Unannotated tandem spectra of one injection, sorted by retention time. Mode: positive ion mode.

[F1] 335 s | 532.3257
Peak m/z | 311.283 | 532.325 | 312.288 | 102.063 | 529.365
intensity | 100 | 28 | 16 | 12 | 4

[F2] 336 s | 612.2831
Peak m/z | 532.326 | 311.283 | 533.328 | 102.063 | 312.287 | 408.339 | 534.322 | 409.341
intensity | 100 | 96 | 32 | 18 | 17 | 11 | 6 | 4

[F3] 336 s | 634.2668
Peak m/z | 311.284 | 510.279 | 634.267 | 312.288 | 368.343 | 142.914 | 204.012 | 511.289 | 369.346 | 512.285
intensity | 100 | 33 | 26 | 25 | 17 | 14 | 11 | 9 | 7 | 5

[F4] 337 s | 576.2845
Peak m/z | 230.053 | 212.042 | 150.090 | 311.284 | 231.060 | 292.005 | 132.078 | 496.328 | 232.053 | 497.329
intensity | 100 | 48 | 32 | 21 | 12 | 10 | 9 | 6 | 5 | 5

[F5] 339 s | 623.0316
Peak m/z | 623.032 | 540.004 | 477.986 | 558.015 | 475.990 | 393.964 | 455.981 | 415.966 | 413.970 | 331.944 | 541.008 | 351.950 | 289.931 | 457.978 | 353.947 | 291.929 | 373.955 | 395.960 | 329.949 | 125.966
intensity | 100 | 89 | 38 | 32 | 24 | 20 | 18 | 14 | 13 | 10 | 10 | 9 | 7 | 5 | 5 | 5 | 5 | 4 | 4 | 4

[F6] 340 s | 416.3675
Peak m/z | 311.284 | 132.077 | 312.287 | 416.368 | 114.064 | 150.089 | 133.080
intensity | 100 | 80 | 24 | 23 | 9 | 8 | 8

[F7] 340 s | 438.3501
Peak m/z | 438.349 | 132.077 | 395.154 | 133.081 | 114.063 | 396.154
intensity | 100 | 55 | 10 | 7 | 3 | 3

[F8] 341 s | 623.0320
Peak m/z | 623.032 | 540.004 | 477.985 | 558.015 | 455.983 | 393.963 | 475.990 | 413.971 | 331.944 | 415.966 | 541.009 | 351.951 | 289.931 | 457.977 | 395.959 | 291.928 | 269.925 | 290.916 | 559.018
intensity | 100 | 86 | 32 | 28 | 20 | 18 | 18 | 13 | 12 | 10 | 9 | 8 | 6 | 5 | 4 | 4 | 4 | 4 | 4

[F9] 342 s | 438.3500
Peak m/z | 438.349 | 132.077 | 133.078 | 309.264
intensity | 100 | 46 | 5 | 4

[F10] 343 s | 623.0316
Peak m/z | 623.032 | 540.004 | 477.986 | 558.015 | 475.990 | 455.983 | 393.964 | 413.971 | 415.967 | 331.944 | 541.005 | 289.931 | 351.952 | 457.979 | 287.937 | 478.984 | 269.925
intensity | 100 | 81 | 31 | 26 | 17 | 16 | 15 | 10 | 10 | 9 | 9 | 6 | 6 | 5 | 4 | 4 | 4

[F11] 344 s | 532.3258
Peak m/z | 311.283 | 312.286 | 532.325 | 102.063 | 313.292
intensity | 100 | 26 | 23 | 7 | 4

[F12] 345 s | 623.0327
Peak m/z | 623.031 | 540.004 | 477.985 | 558.014 | 393.964 | 475.989 | 455.982 | 413.971 | 415.966 | 331.945 | 541.007 | 351.951 | 457.978 | 395.959 | 289.931 | 353.948 | 269.924
intensity | 100 | 87 | 32 | 28 | 19 | 18 | 14 | 13 | 11 | 8 | 8 | 6 | 5 | 4 | 4 | 4 | 4

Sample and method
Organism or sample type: Staphylococcus sp.
Instrument: impact HD
Sample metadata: medium: TSB; extract: SPE HLB, 100% MeOH elution; material: culture extract of skin isolate; setting: human skin isolate
Study: Human Skin Microbiome Isolates
Accession: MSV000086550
